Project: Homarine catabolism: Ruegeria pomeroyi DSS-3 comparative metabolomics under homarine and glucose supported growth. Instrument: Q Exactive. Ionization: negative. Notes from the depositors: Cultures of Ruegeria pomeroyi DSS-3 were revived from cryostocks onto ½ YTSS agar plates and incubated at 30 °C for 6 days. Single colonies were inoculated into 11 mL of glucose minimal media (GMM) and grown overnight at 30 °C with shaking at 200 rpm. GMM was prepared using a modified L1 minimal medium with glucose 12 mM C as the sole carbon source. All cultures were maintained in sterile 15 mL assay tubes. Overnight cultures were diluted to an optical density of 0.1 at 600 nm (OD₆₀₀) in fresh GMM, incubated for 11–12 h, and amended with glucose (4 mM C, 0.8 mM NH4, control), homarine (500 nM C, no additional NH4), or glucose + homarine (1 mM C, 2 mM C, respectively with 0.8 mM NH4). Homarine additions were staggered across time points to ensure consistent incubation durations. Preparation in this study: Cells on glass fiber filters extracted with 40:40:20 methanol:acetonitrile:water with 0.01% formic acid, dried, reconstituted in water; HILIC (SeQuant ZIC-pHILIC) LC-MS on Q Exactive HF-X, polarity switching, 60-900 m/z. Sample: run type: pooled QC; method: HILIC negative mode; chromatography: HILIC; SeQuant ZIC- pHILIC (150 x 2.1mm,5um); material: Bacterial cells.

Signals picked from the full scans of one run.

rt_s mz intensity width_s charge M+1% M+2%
340 98.035 6.4e4 23 - - -
340 164.034 5.7e4 48 - - -
340 184.062 5.0e4 8 - - -
340 158.071 4.9e4 9 - - -
340 206.162 4.8e4 43 - - -
340 151.062 4.8e4 6 - - -
340 135.030 4.8e4 8 - - -
340 228.089 4.4e4 13 - - -
340 94.029 4.4e4 13 - - -
340 239.105 4.2e4 22 - - -
340 117.091 4.1e4 59 - - -
340 230.104 3.5e4 11 - - -
341 133.051 3.0e5 15 - - -
341 174.078 7.2e4 13 - - -
341 185.082 6.6e4 42 - - -
341 210.078 6.3e4 25 - - -
341 117.045 3.5e4 8 - - -
342 120.055 3.8e5 23 - - -
342 121.051 2.9e5 22 - - -
342 148.051 2.8e5 15 - - -
342 65.997 2.6e5 9 - - -
342 163.062 2.4e5 22 - - -
342 131.035 2.4e5 10 - - -
342 159.067 2.2e5 8 - - -
342 111.055 2.1e5 9 - - -
342 107.024 2.0e5 7 - - -
342 124.050 1.9e5 10 - - -
342 99.019 1.9e5 8 - - -
342 186.078 1.9e5 16 - - -
342 122.035 1.8e5 6 - - -
342 66.008 1.6e5 8 - - -
342 134.071 1.5e5 7 - - -
342 108.019 1.4e5 6 - - -
342 96.055 1.4e5 10 - - -
342 97.039 1.3e5 8 - - -
342 135.067 1.3e5 19 - - -
342 177.077 1.3e5 16 - - -
342 69.008 1.1e5 8 - - -
342 96.008 9.5e4 16 - - -
342 67.029 8.7e4 23 - - -
342 84.019 8.4e4 4 - - -
342 100.039 8.1e4 11 - - -
342 161.082 8.0e4 24 - - -
342 160.062 7.5e4 7 - - -
342 104.024 6.7e4 4 - - -
342 152.045 6.7e4 16 - - -
342 213.088 6.5e4 6 - - -
342 123.019 6.3e4 7 - - -
342 94.003 5.3e4 6 - - -
342 109.051 4.9e4 12 - - -
342 158.046 4.8e4 12 - - -
342 191.057 4.6e4 9 - - -
342 204.088 4.3e4 8 - - -
342 115.050 4.3e4 11 - - -
342 137.046 3.9e4 6 - - -
342 135.970 3.8e4 11 - - -
342 134.059 3.7e4 8 - - -
342 139.050 3.5e4 17 - - -
342 99.055 3.3e4 6 - - -
343 147.067 1.5e5 13 - - -
343 173.082 1.2e5 12 - - -
343 108.055 1.1e5 16 - - -
343 61.017 6.4e4 6 - - -
343 115.014 4.8e4 8 - - -
343 110.043 4.7e4 27 - - -
343 110.024 4.3e4 7 - - -
343 128.009 4.1e4 79 - - -
344 104.042 8.4e4 42 - - -
345 126.030 3.4e4 9 - - -
345 118.003 3.3e4 8 - - -
347 213.088 5.5e4 8 - - -
347 61.004 4.3e4 13 - - -
348 171.102 3.4e4 69 - - -
348 294.179 3.3e4 9 - - -
349 227.264 4.6e4 8 - - -
349 241.217 3.6e4 16 - - -
349 61.026 3.4e4 14 - - -
350 117.018 5.4e4 19 - - -
350 195.905 4.7e4 14 - - -
351 61.016 5.8e4 17 - - -
352 214.081 1.1e5 40 - - -
353 116.959 3.4e4 8 - - -
354 115.002 3.9e4 23 - - -
356 127.050 7.3e4 10 - - -
356 119.060 7.3e4 8 - - -
356 119.024 5.4e4 5 - - -
356 166.061 4.2e4 4 - - -
356 228.089 3.4e4 6 - - -
357 171.067 2.1e5 6 - - -
357 131.035 2.0e5 6 - - -
357 149.046 1.0e5 7 - - -
357 146.071 1.0e5 8 - - -
357 198.078 9.2e4 6 - - -
357 121.040 8.2e4 8 - - -
357 187.062 7.1e4 8 - - -
357 123.066 4.6e4 8 - - -
357 201.077 4.4e4 14 - - -
357 137.046 3.9e4 20 - - -
357 114.933 3.9e4 46 - - -
357 144.974 3.5e4 28 - - -
357 94.040 3.4e4 6 - - -
358 105.045 3.3e5 6 - - -
358 118.040 2.6e5 6 - - -
358 144.056 1.5e5 7 - - -
358 189.077 1.1e5 6 - - -
358 213.089 8.0e4 4 - - -
358 225.089 7.6e4 7 - - -
358 156.056 6.6e4 6 - - -
358 216.088 6.3e4 11 - - -
358 95.983 6.3e4 23 - - -
358 158.046 3.9e4 6 - - -
358 134.059 3.4e4 5 - - -
358 97.003 3.3e4 24 - - -
359 146.024 4.6e4 99 - - -
359 89.023 1.6e5 49 - - -
359 294.179 4.6e4 49 - - -
359 90.970 3.8e4 20 - - -
359 258.921 3.7e4 13 - - -
359 79.956 3.6e4 50 - - -
359 72.992 3.5e4 24 - - -
359 61.026 3.4e4 24 - - -
360 164.071 1.8e5 30 - - -
360 87.019 3.4e4 7 - - -
362 143.070 3.3e4 7 - - -
363 61.036 6.5e4 27 - - -
364 95.068 5.0e4 21 - - -
364 121.003 3.8e4 4 - - -
365 172.121 7.1e4 20 - - -
365 227.257 3.8e4 11 - - -
366 130.040 2.8e5 11 - - -
366 147.067 1.8e5 15 - - -
366 96.055 1.2e5 12 - - -
366 89.013 5.5e4 25 - - -
366 188.057 5.4e4 8 - - -
366 150.030 4.9e4 19 - - -
366 158.071 4.6e4 20 - - -
366 204.089 4.2e4 19 - - -
366 92.032 4.1e4 31 - - -
366 219.044 4.0e4 37 - - -
366 139.061 3.8e4 10 - - -
367 111.019 2.1e5 31 - - -
368 143.107 1.1e5 216 - - -
368 135.970 3.4e4 37 - - -
369 148.062 4.9e4 8 - - -
369 166.061 3.9e4 7 - - -
369 105.935 3.5e4 22 - - -
370 80.916 3.6e4 23 - - -
371 136.050 3.0e5 9 - - -
371 133.051 2.8e5 11 - - -
371 66.008 2.1e5 5 - - -
371 122.035 1.7e5 6 - - -
371 93.008 1.1e5 5 - - -
371 121.039 9.8e4 7 - - -
371 173.046 7.2e4 9 - - -
371 160.062 6.5e4 10 - - -
371 107.037 5.9e4 21 - - -
371 213.089 5.6e4 10 - - -
371 151.062 5.4e4 11 - - -
371 183.067 4.8e4 9 - - -
371 85.039 4.8e4 6 - - -
371 93.044 3.9e4 7 - - -
371 115.014 3.9e4 7 - - -
371 94.040 3.7e4 8 - - -
372 110.035 2.2e5 6 - - -
372 175.062 1.4e5 11 - - -
372 76.987 1.1e5 6 - - -
372 134.071 1.1e5 9 - - -
372 243.062 1.1e5 28 - - -
372 69.008 9.5e4 11 - - -
372 61.016 6.9e4 11 - - -
372 110.043 4.7e4 21 - - -
372 109.051 3.7e4 10 - - -
372 228.089 3.4e4 7 - - -
374 61.036 6.2e4 15 - - -
374 165.019 3.6e4 30 - - -
377 93.033 1.3e5 88 - - -
377 306.058 1.0e5 24 - - -
377 258.921 3.7e4 38 - - -
378 61.017 7.3e4 12 - - -
378 61.004 3.6e4 7 - - -
379 68.013 3.5e5 5 - - -
379 111.055 1.8e5 9 - - -
379 114.018 1.4e5 5 - - -
379 173.082 1.2e5 4 - - -
379 94.003 5.0e4 16 - - -
379 84.027 4.9e4 17 - - -
379 139.050 4.9e4 7 - - -
379 94.040 3.5e4 6 - - -
379 204.913 3.4e4 23 - - -
380 108.019 1.1e5 6 - - -
380 198.078 1.0e5 4 - - -
380 94.029 5.1e4 29 - - -
380 115.050 4.4e4 16 - - -
384 206.162 5.0e4 20 - - -
386 96.984 7.4e4 51 - - -
386 313.931 3.6e4 18 - - -
387 85.028 1.2e5 75 - - -
387 61.036 8.7e4 12 - - -
388 96.959 4.7e4 82 - - -
388 174.066 3.8e4 12 - - -
389 171.067 2.1e5 6 - - -
389 204.089 4.7e4 7 - - -
389 201.077 4.7e4 15 - - -
389 61.025 4.7e4 15 - - -
389 183.067 3.5e4 14 - - -
389 100.003 3.3e4 20 - - -
390 140.985 9.1e4 27 - - -
390 272.018 3.6e4 7 - - -
391 78.918 4.2e4 18 - - -
395 227.251 3.8e4 34 - - -
396 124.050 3.8e5 4 - - -
396 162.066 3.7e5 4 - - -
396 202.073 3.5e5 6 - - -
396 149.046 3.4e5 5 - - -
396 119.024 3.2e5 5 - - -
396 177.077 3.1e5 4 - - -
396 186.078 3.0e5 4 - - -
396 135.066 2.9e5 4 - - -
396 172.062 2.9e5 5 - - -
396 189.077 2.8e5 4 - - -
396 90.008 2.7e5 4 - - -
396 108.055 2.6e5 4 - - -
396 121.039 2.6e5 4 - - -
396 160.051 2.5e5 7 - - -
396 137.035 2.5e5 4 - - -
396 146.035 2.4e5 4 - - -
396 95.024 2.4e5 4 - - -
396 216.089 2.4e5 5 - - -
396 138.066 2.4e5 4 - - -
396 190.073 2.3e5 6 - - -
396 161.046 2.3e5 4 - - -
396 146.071 2.2e5 4 - - -
396 198.078 2.2e5 4 - - -
396 173.046 2.2e5 5 - - -
396 187.062 2.1e5 5 - - -
396 164.046 2.1e5 4 - - -
396 174.078 1.9e5 6 - - -
396 158.046 1.9e5 3 - - -
396 173.082 1.9e5 4 - - -
396 144.056 1.9e5 4 - - -
396 160.062 1.8e5 6 - - -
396 108.019 1.8e5 4 - - -
396 178.061 1.8e5 10 - - -
396 161.082 1.7e5 4 - - -
396 111.055 1.7e5 8 - - -
396 152.045 1.7e5 4 - - -
396 200.094 1.6e5 4 - - -
396 135.030 1.6e5 4 - - -
396 151.062 1.6e5 5 - - -
396 116.024 1.6e5 5 - - -
396 93.008 1.6e5 4 - - -
396 135.055 1.5e5 6 - - -
396 162.078 1.5e5 4 - - -
396 150.030 1.5e5 4 - - -
396 125.034 1.5e5 4 - - -
396 191.093 1.4e5 5 - - -
396 96.055 1.4e5 4 - - -
396 123.019 1.4e5 4 - - -
396 120.019 1.3e5 10 - - -
396 176.057 1.3e5 4 - - -
396 165.077 1.3e5 4 - - -
396 184.062 1.2e5 5 - - -
396 94.029 1.1e5 6 - - -
396 248.080 9.6e4 5 - - -
396 188.092 9.6e4 14 - - -
396 110.023 9.4e4 6 - - -
396 164.082 9.2e4 7 - - -
396 140.045 8.9e4 9 - - -
396 210.078 8.6e4 6 - - -
396 176.082 8.4e4 8 - - -
396 138.030 8.4e4 5 - - -
396 227.104 8.2e4 6 - - -
396 113.034 8.1e4 5 - - -
396 123.066 8.0e4 7 - - -
396 126.030 7.6e4 5 - - -
396 242.104 7.1e4 7 - - -
396 196.062 6.8e4 8 - - -
396 98.035 6.4e4 4 - - -
396 112.039 5.0e4 7 - - -
396 85.039 3.4e4 12 - - -
397 61.026 4.6e4 18 - - -
397 129.055 3.5e4 26 - - -
397 97.003 3.5e4 16 - - -
400 108.995 4.3e4 31 - - -
402 313.931 5.5e4 9 - - -
402 61.027 4.1e4 10 - - -
403 61.016 6.7e4 22 - - -
403 117.091 3.3e4 42 - - -
404 94.003 4.9e4 11 - - -
404 156.943 3.3e4 20 - - -
405 76.011 4.8e4 53 - - -
406 214.081 9.6e4 21 - - -
408 102.055 1.1e5 37 - - -
408 146.024 3.6e4 11 - - -
408 300.904 3.5e4 13 - - -
409 146.965 7.9e4 47 - - -
409 61.005 4.3e4 20 - - -
409 139.974 3.3e4 9 - - -
409 183.067 5.6e4 13 - - -
409 61.026 4.5e4 8 - - -
409 272.019 4.0e4 68 - - -
409 227.246 3.5e4 22 - - -
409 61.008 3.3e4 21 - - -
410 194.905 2.1e5 87 - - -
410 238.127 7.0e4 18 - - -
410 115.002 4.6e4 24 - - -
412 265.157 3.5e4 12 - - -
412 72.992 3.3e4 42 - - -
413 80.916 4.2e4 60 - - -
414 66.009 1.8e5 4 - - -
414 95.024 1.1e5 5 - - -
414 151.061 3.8e4 5 - - -
414 204.089 3.6e4 7 - - -
414 85.039 3.3e4 22 - - -
415 87.019 4.1e4 28 - - -
415 313.931 3.8e4 18 - - -
415 292.891 3.5e4 44 - - -
416 61.015 5.1e4 16 - - -
416 474.286 3.4e4 8 - - -
416 191.057 3.3e4 6 - - -
417 94.003 4.4e4 8 - - -
417 139.050 3.3e4 5 - - -
420 102.055 9.4e4 16 - - -
421 195.905 4.6e4 33 - - -
421 206.162 3.7e4 8 - - -
421 114.935 3.4e4 17 - - -
423 119.034 3.6e4 23 - - -
424 133.051 3.4e5 5 - - -
424 122.035 2.4e5 5 - - -
424 95.024 1.5e5 18 - - -
424 172.062 1.4e5 7 - - -
424 135.066 1.2e5 21 - - -
424 133.040 9.9e4 13 - - -
424 190.073 8.8e4 6 - - -
424 191.057 8.0e4 7 - - -
424 151.061 5.7e4 5 - - -
424 228.089 5.0e4 9 - - -
424 148.062 4.8e4 50 - - -
424 61.026 4.5e4 10 - - -
424 180.077 4.2e4 10 - - -
424 112.039 4.2e4 30 - - -
424 110.023 4.2e4 13 - - -
424 165.041 4.2e4 9 - - -
424 188.057 3.9e4 10 - - -
427 61.026 3.4e4 34 - - -
428 74.993 7.1e4 29 - - -
428 206.046 5.3e4 25 - - -
428 227.241 3.5e4 12 - - -
431 204.088 4.6e4 22 - - -
431 216.921 4.0e4 8 - - -
431 179.057 3.7e4 16 - - -
431 88.987 3.4e4 22 - - -
433 210.078 8.2e4 6 - - -
433 213.088 7.7e4 6 - - -
433 89.013 7.0e4 13 - - -
433 146.035 6.7e4 21 - - -
433 228.088 5.5e4 17 - - -
433 169.051 5.0e4 10 - - -
433 155.035 3.8e4 15 - - -
433 243.100 3.5e4 8 - - -
434 227.238 4.0e4 9 - - -
436 159.077 1.1e5 22 - - -
437 130.086 8.8e4 18 - - -
437 61.014 3.7e4 13 - - -
438 71.013 3.3e4 38 - - -
440 85.998 4.2e4 50 - - -
441 61.004 5.0e4 21 - - -
441 61.027 4.2e4 8 - - -
441 146.045 3.4e4 13 - - -
443 126.997 1.6e5 6 - - -
443 215.128 3.6e4 13 - - -
444 68.013 3.3e5 15 - - -
444 147.067 1.8e5 8 - - -
444 186.078 1.8e5 8 - - -
444 122.035 1.7e5 20 - - -
444 66.008 1.7e5 6 - - -
444 138.066 1.6e5 20 - - -
444 69.008 9.5e4 5 - - -
444 190.073 7.9e4 8 - - -
444 115.033 7.0e4 12 - - -
444 84.019 6.6e4 14 - - -
444 213.089 6.5e4 7 - - -
444 61.017 5.8e4 7 - - -
444 158.046 5.3e4 36 - - -
444 203.093 4.9e4 34 - - -
444 98.035 4.7e4 7 - - -
444 154.061 3.5e4 7 - - -
444 79.029 3.3e4 8 - - -
445 65.997 2.8e5 12 - - -
445 95.024 1.5e5 8 - - -
445 108.019 1.1e5 7 - - -
445 164.046 8.3e4 21 - - -
445 225.089 7.6e4 9 - - -
445 239.105 4.8e4 14 - - -
445 104.024 4.8e4 27 - - -
445 196.062 4.6e4 8 - - -
445 178.061 4.6e4 11 - - -
445 230.104 4.2e4 39 - - -
448 228.931 5.2e4 17 - - -
448 123.066 3.5e4 7 - - -
